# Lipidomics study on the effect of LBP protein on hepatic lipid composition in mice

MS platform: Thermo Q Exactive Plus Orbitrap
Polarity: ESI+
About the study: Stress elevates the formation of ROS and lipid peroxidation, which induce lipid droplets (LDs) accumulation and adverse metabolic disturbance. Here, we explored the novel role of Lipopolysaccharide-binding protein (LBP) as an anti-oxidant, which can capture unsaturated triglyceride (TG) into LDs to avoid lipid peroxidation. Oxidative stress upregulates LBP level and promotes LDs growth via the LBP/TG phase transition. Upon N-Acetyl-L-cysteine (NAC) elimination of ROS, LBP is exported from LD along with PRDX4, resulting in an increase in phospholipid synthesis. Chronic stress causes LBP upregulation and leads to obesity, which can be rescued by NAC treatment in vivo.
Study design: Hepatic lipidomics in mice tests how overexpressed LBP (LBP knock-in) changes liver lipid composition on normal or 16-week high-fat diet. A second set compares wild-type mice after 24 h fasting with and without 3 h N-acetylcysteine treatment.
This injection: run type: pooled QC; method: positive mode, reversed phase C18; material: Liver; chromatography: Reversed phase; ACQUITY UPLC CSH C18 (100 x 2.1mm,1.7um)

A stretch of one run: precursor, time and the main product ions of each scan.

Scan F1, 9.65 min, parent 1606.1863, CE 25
abundant: 184.074
less abundant: 796.588 810.603
low abundance: 86.097 575.505 1606.184

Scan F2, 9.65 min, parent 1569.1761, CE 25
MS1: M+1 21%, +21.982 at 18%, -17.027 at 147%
abundant: 184.074
less abundant: 784.588
low abundance: 86.097 185.077 758.572 772.588 785.593 796.589 810.603

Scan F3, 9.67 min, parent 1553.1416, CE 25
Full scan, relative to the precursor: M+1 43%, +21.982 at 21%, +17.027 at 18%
abundant: 184.074
less abundant: 810.604 811.608
low abundance: 86.097 185.077

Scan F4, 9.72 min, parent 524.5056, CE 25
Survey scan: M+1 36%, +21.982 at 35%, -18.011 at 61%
abundant: 250.254
less abundant: 184.074 238.254 268.264 506.494
low abundance: 104.108 264.269 476.483 488.481

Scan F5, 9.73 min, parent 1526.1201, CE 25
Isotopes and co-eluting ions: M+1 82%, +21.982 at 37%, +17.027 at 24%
abundant: 184.074
less abundant: 784.589
low abundance: 86.097 185.077 758.572 759.574 782.570 783.575

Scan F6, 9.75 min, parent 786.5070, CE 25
abundant: 184.074 185.077
less abundant: 86.097 186.078
low abundance: 125.000

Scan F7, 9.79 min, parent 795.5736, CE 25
abundant: 184.074
less abundant: 185.077
low abundance: 86.097 125.000 146.982 612.507

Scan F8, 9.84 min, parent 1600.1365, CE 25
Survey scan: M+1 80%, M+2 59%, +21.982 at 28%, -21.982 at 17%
abundant: 184.074 834.604
low abundance: 86.097 146.982 673.520 674.523 797.513 798.515 856.585 857.589

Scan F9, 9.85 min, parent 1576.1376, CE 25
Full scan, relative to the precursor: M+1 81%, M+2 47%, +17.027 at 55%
abundant: 184.074 834.604
low abundance: 86.097

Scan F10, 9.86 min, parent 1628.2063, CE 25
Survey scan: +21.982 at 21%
abundant: 184.074
less abundant: 794.603 834.604
low abundance: 86.097 185.077 673.519 797.511 835.608 856.587

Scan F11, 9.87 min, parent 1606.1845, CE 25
abundant: 184.074
less abundant: 772.588 834.604
low abundance: 86.097 835.607

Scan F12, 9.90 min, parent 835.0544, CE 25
abundant: 184.074
low abundance: 86.097 125.000

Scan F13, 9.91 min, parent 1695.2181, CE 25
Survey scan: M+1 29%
abundant: 184.074
less abundant: 86.097 834.604 860.619
low abundance: 125.000 198.090

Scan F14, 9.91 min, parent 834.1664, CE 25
abundant: 184.075 325.016 459.516 471.234 496.137 723.632

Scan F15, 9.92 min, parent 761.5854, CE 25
abundant: 184.074
less abundant: 185.077 186.078 761.588
low abundance: 86.097 125.000

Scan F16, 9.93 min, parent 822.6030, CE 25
abundant: 184.074
less abundant: 86.097 822.605
low abundance: 125.000 185.077

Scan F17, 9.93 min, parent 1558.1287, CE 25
abundant: 184.074
less abundant: 834.603 835.606
low abundance: 86.097 185.077

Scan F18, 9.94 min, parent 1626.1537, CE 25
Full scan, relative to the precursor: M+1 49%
abundant: 184.074 834.604
less abundant: 86.097 673.520 674.523 797.511 798.515 856.585 857.588
low abundance: 146.982

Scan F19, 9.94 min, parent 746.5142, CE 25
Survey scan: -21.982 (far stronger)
abundant: 184.074 703.470
less abundant: 120.967 164.009 185.078 186.079 463.224 605.492
low abundance: 86.097 279.269

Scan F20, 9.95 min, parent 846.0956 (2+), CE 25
abundant: 184.074 194.058 550.332 673.520 797.511 856.582
less abundant: 86.097 96.082 652.541 834.606

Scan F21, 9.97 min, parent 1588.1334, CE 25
abundant: 184.074
less abundant: 834.603
low abundance: 86.097 125.000 185.077 835.607

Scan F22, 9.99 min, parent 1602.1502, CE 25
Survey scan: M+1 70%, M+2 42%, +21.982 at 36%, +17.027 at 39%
abundant: 184.074
less abundant: 86.097 673.520 834.604
low abundance: 146.982 649.520 797.511 833.592 835.607 856.585

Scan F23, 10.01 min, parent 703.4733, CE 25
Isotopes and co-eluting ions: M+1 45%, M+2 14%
abundant: 184.074
less abundant: 703.473

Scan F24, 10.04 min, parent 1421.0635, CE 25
abundant: 146.982 573.487 697.481 756.554
less abundant: 86.097 184.074 551.506
low abundance: 84.060

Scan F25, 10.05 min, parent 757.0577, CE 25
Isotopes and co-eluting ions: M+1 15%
abundant: 86.097 146.982 551.505 573.487 697.480
less abundant: 441.239
low abundance: 84.059 95.086 184.074 239.238

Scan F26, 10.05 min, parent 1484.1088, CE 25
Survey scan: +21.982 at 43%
abundant: 184.074 734.572
low abundance: 86.097

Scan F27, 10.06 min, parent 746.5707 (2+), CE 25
abundant: 184.074
less abundant: 86.097 146.982 185.078 478.331 756.552 757.555
low abundance: 479.334 698.486 735.577

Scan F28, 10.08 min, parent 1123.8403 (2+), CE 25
abundant: 146.982 573.486 697.481 756.554 757.557
less abundant: 86.097 551.505 574.490 698.483 1490.116

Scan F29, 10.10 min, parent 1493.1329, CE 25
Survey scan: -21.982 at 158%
abundant: 184.074
less abundant: 185.077
low abundance: 86.097 198.090 478.331 731.609 732.612 758.566 760.587 761.591

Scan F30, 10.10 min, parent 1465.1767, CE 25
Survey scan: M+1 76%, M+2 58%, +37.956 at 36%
abundant: 184.074
less abundant: 731.609 734.572
low abundance: 86.097 1465.174
